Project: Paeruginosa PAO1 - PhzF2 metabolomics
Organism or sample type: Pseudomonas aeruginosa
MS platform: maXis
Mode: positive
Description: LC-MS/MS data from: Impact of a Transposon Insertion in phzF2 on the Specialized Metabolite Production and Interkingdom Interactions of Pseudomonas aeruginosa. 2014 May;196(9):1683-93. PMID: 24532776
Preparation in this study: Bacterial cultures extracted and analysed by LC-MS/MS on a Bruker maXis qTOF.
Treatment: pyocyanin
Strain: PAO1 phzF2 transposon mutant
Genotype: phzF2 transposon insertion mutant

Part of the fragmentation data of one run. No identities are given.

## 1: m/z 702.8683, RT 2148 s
TALL (> 25 %): [226.9497]
MEDIUM (5–25 %): [133.0855	158.9636	176.9692	227.9503	228.9420	294.9362	362.9222	365.1366	366.1388	430.9080	498.9093]
SHORT (≤ 5 %): [104.1040	115.0746	158.0261	227.1999	231.1526	295.9382	303.1998	363.1902	570.1763]

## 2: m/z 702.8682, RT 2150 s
TALL (> 25 %): [226.9515]
MEDIUM (5–25 %): [158.9654	227.1992	227.9512	294.9393	362.9253	365.1419	430.9136]
SHORT (≤ 5 %): [299.0528	366.1716	428.1360	498.8866	502.9007]

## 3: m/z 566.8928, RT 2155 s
TALL (> 25 %): [158.9645	226.9515]
MEDIUM (5–25 %): [88.0970	146.9781	159.9688	160.9668	227.9573	228.9571	294.9380	367.2679	433.2608	565.2866]

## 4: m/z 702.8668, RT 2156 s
TALL (> 25 %): [226.9511	362.9282]
MEDIUM (5–25 %): [158.9630	227.9554	228.9514	294.9372	430.9189	566.8911]
SHORT (≤ 5 %): [229.2042	296.9282	363.9316	498.9098	499.8998]

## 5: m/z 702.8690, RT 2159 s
TALL (> 25 %): [226.9515]
MEDIUM (5–25 %): [158.9634	200.9480	294.9382	342.7144	362.9234	419.2752	430.9172]
SHORT (≤ 5 %): [227.9583]

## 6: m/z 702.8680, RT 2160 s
TALL (> 25 %): [226.9511]
MEDIUM (5–25 %): [158.9641	207.0423	294.9417	295.9456	362.9256	430.9165	498.9000	518.3027	565.3068]
SHORT (≤ 5 %): [90.9796	227.9501	337.1089	388.8552	401.0656]

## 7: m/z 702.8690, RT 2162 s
TALL (> 25 %): [226.9519]
MEDIUM (5–25 %): [90.9776	158.9645	294.9363	362.9249	363.9279	430.9230	431.9076]
SHORT (≤ 5 %): [142.9515	227.1976	498.8976]

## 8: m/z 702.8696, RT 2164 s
TALL (> 25 %): [158.9658	226.9503	294.9422]
MEDIUM (5–25 %): [159.9670	160.9670	227.9525	327.8780	362.9218	363.9243	418.3024	430.9129	434.2676	450.4517	480.3248	636.4603	701.2974]

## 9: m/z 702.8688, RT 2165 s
TALL (> 25 %): [226.9516	294.9402]
MEDIUM (5–25 %): [90.9776	109.0988	129.0949	158.9631	227.9694	228.9512	362.9246	371.1193	500.9003	570.8608	635.4321]
SHORT (≤ 5 %): [364.9304	430.9128]

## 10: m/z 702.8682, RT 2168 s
TALL (> 25 %): [226.9505]
MEDIUM (5–25 %): [158.9648	161.0197	186.1178	227.9529	294.9418	297.0681	362.9241	366.1558	430.9115	563.5012]
SHORT (≤ 5 %): [565.5614]

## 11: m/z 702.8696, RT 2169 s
TALL (> 25 %): [226.9503	294.9362	362.9288]
MEDIUM (5–25 %): [158.9623	227.9556	333.1984	363.9390	393.3251	430.9137	699.3958]
SHORT (≤ 5 %): [90.9736	335.1249	438.3367]

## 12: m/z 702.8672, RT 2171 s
TALL (> 25 %): [158.9634	226.9509]
MEDIUM (5–25 %): [227.9576	256.9604	294.9360	362.9251	407.2724	425.1944	565.5514]
SHORT (≤ 5 %): [335.1193	430.9140	700.3790]

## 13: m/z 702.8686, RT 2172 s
TALL (> 25 %): [158.9655	226.9513	294.9367]
MEDIUM (5–25 %): [127.1503	200.9477	227.2126	227.9534	361.9186	362.9226	363.9417	430.9099	699.3900]

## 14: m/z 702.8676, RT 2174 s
TALL (> 25 %): [226.9505	362.9292]
MEDIUM (5–25 %): [158.9650	162.0484	174.9516	247.1310	262.2245	292.9769	294.9366	315.0989	430.9100	699.3898	700.4047]
SHORT (≤ 5 %): [503.2429]

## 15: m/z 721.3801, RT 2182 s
TALL (> 25 %): [291.2299	525.2281	526.2341	721.3737]
MEDIUM (5–25 %): [104.9946	158.9637	173.1258	177.0751	216.9250	221.1361	226.9495	227.9473	235.1269	242.9219	273.2238	294.9506	296.2531	315.1881	336.9260	379.1680	397.2347	405.2972	411.2511	525.0462	527.2225	537.4754]
SHORT (≤ 5 %): [215.1039]

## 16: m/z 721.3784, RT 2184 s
TALL (> 25 %): [525.2296	526.2336	721.3727]
MEDIUM (5–25 %): [211.1333	226.9560	233.1157	242.9341	273.2162	279.1453	291.2251	292.2283	332.8613	430.9129	525.1417	527.2400	543.2388]

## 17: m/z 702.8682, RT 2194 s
TALL (> 25 %): [158.9644	226.9510]
MEDIUM (5–25 %): [294.9366	362.9272	430.9132	699.3987]
SHORT (≤ 5 %): [131.0656	161.0173	295.9465	364.9547	407.2724	457.3054	498.9085	700.4047]

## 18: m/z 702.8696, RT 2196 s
TALL (> 25 %): [158.9641	226.9514]
MEDIUM (5–25 %): [90.9788	227.9549	294.9406	362.9265	430.9117]
SHORT (≤ 5 %): [108.0856	151.1490	159.9720	229.9604	253.2896	285.0201	302.1487	407.2857	432.9261	585.3086]

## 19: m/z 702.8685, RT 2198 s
TALL (> 25 %): [158.9635	226.9502	362.9248]
MEDIUM (5–25 %): [70.9706	101.0611	227.2093	227.9562	228.9614	286.2159	294.9345	430.9106	699.3912]
SHORT (≤ 5 %): [498.9040]

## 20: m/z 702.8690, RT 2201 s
TALL (> 25 %): [226.9509	362.9271]
MEDIUM (5–25 %): [158.9630	294.9395	314.9979	430.9109	498.8744]
SHORT (≤ 5 %): [215.0897	228.9558	286.9531	295.9417	364.9268	700.3741]

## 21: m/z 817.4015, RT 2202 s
TALL (> 25 %): [817.3943]
MEDIUM (5–25 %): [120.9627	177.0882	184.0715	200.9435	226.9520	270.9716	313.9117	315.2025	336.9550	341.3161	362.9289	401.2081	406.9515	421.9165	429.0902	630.5363	801.5598]
SHORT (≤ 5 %): [201.1072	377.1870]

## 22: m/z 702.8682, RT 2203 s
TALL (> 25 %): [226.9504	362.9252]
MEDIUM (5–25 %): [90.9768	158.9622	227.9552	294.9380	295.9553	364.9240	430.9126	498.9019]
SHORT (≤ 5 %): [313.1970	351.2173	447.3627	534.4185	699.4031]

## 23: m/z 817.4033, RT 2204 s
TALL (> 25 %): [184.0710	817.3961]
MEDIUM (5–25 %): [177.0910	197.1154	265.9561	270.9817	362.9332	379.2101	404.2325	431.1064	614.3341	635.5087	683.4212]
SHORT (≤ 5 %): [158.9669	185.0749	226.9568	377.1877	474.9140]

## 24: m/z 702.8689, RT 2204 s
TALL (> 25 %): [158.9639	226.9503]
MEDIUM (5–25 %): [294.9369	362.9221	430.9118]
SHORT (≤ 5 %): [90.9779	227.9555	295.9416	296.9445	363.9443	487.2906	568.8802	569.3119	699.6429]

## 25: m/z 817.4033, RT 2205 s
TALL (> 25 %): [817.3975]
MEDIUM (5–25 %): [184.0735	226.9516]
SHORT (≤ 5 %): [135.0009	177.0934	180.0963	185.0749	270.9748	275.1927	352.3699	377.2097	402.2249	406.9546	409.1371	411.1909	430.9071	469.9393	473.2694	478.1823	577.2967]

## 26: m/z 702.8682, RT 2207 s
TALL (> 25 %): [226.9510]
MEDIUM (5–25 %): [158.9619	294.9394	362.9260]
SHORT (≤ 5 %): [227.2079	295.9541	315.1816	407.2773	430.9710	498.9014]

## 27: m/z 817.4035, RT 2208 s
TALL (> 25 %): [817.3960]
MEDIUM (5–25 %): [184.0744	226.9482	275.1697	348.1166	404.9010]
SHORT (≤ 5 %): [135.0015	164.0045	200.9503	202.1133	255.1661	255.9830	270.9804	294.9359	338.9711	364.9318	377.2114	380.2374	402.2239	570.8557]

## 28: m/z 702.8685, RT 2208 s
TALL (> 25 %): [226.9507	362.9278]
MEDIUM (5–25 %): [117.0885	149.1314	158.9639	170.1223	225.0326	226.9846	228.9571	294.9399	295.9384	430.9116	498.8960	699.3828]
SHORT (≤ 5 %): [227.9550]

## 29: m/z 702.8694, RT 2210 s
TALL (> 25 %): [226.9517]
MEDIUM (5–25 %): [158.9627	261.0663	265.9726	294.9365	362.9277	389.8629	430.9232	431.9112	700.3854]
SHORT (≤ 5 %): [90.9737	227.9510	228.9501	293.9542	296.9396	366.1347	385.1190	553.3659	564.2473	639.4453	699.4127]

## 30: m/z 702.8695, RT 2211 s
TALL (> 25 %): [158.9646	226.9509	362.9264]
MEDIUM (5–25 %): [133.0900	228.9508	294.9404	430.9109	498.9084	700.3912]
SHORT (≤ 5 %): [90.9761	227.9533	276.0904	295.9344	299.0727	301.1361	331.1184	408.2858	529.2522]

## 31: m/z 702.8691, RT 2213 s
TALL (> 25 %): [226.9517	362.9264]
MEDIUM (5–25 %): [108.0874	158.9629	227.9583	252.9725	294.9403	430.9099]
SHORT (≤ 5 %): [135.0840	208.0701	228.9591	294.8615	295.9500	297.0782	373.1784	408.2845	431.9037	529.2594	700.3816]

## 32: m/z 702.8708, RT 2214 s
TALL (> 25 %): [226.9505]
MEDIUM (5–25 %): [158.9640	294.9418	362.9276	407.2869	430.9130	639.4109	699.3903]
SHORT (≤ 5 %): [133.0994	159.9693	227.9474	237.1374	292.9631	353.2029	408.2850	568.4258	700.3942]

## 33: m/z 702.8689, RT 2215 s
TALL (> 25 %): [226.9514]
MEDIUM (5–25 %): [158.9626	159.9645	227.9569	294.9415	315.1040	362.9246	384.2109	430.9173	699.3859	700.3997]
SHORT (≤ 5 %): [228.9608	239.0953	407.2819	432.9178	498.9006]

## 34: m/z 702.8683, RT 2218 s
TALL (> 25 %): [226.9510]
MEDIUM (5–25 %): [158.9633	227.9523	294.9368	362.9271	363.9321	407.2756	430.9136	699.3882]
SHORT (≤ 5 %): [90.9738	176.9774	228.9512	362.9822	366.9404	408.2634	700.3896]

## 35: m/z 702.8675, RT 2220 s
TALL (> 25 %): [158.9644	226.9511]
MEDIUM (5–25 %): [169.8525	294.9395	295.9433	362.9239	430.9112	498.8986	566.8854]
SHORT (≤ 5 %): [157.1174	198.9594	227.9509	248.1413	408.2710	431.9078	699.3799	700.3939]

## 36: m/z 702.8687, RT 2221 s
TALL (> 25 %): [226.9504]
MEDIUM (5–25 %): [158.9643	294.9374	362.9232	430.9114]
SHORT (≤ 5 %): [108.9510	129.9907	227.9522	296.9099	296.9408	305.2802	347.0296	359.0256	498.8872	699.3892]

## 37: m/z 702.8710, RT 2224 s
TALL (> 25 %): [226.9519]
MEDIUM (5–25 %): [158.9630	227.9557	294.9370	362.9256	430.9129]
SHORT (≤ 5 %): [228.9582	297.9430	407.2854	430.9670	479.3793	498.8952	699.3757]

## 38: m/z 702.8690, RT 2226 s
TALL (> 25 %): [226.9513]
MEDIUM (5–25 %): [158.9641	227.2037	227.9536	294.9387	362.9273	363.9299	430.9185]
SHORT (≤ 5 %): [90.9746	94.0742	159.9745	187.0960	200.9506	241.1691	282.1938	295.9403	301.2921	365.2933	407.2978	498.9089	700.5867]

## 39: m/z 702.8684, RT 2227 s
TALL (> 25 %): [226.9519]
MEDIUM (5–25 %): [158.9627	227.9536	294.9398	362.9290	430.9187]
SHORT (≤ 5 %): [90.9768	159.9720	363.9261	430.9549	498.8973	502.3435	700.3866]

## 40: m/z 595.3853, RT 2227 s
TALL (> 25 %): [595.3826]
MEDIUM (5–25 %): [193.1108	253.8785	294.9373	320.8625	400.9740	547.2516]
SHORT (≤ 5 %): [390.1712]
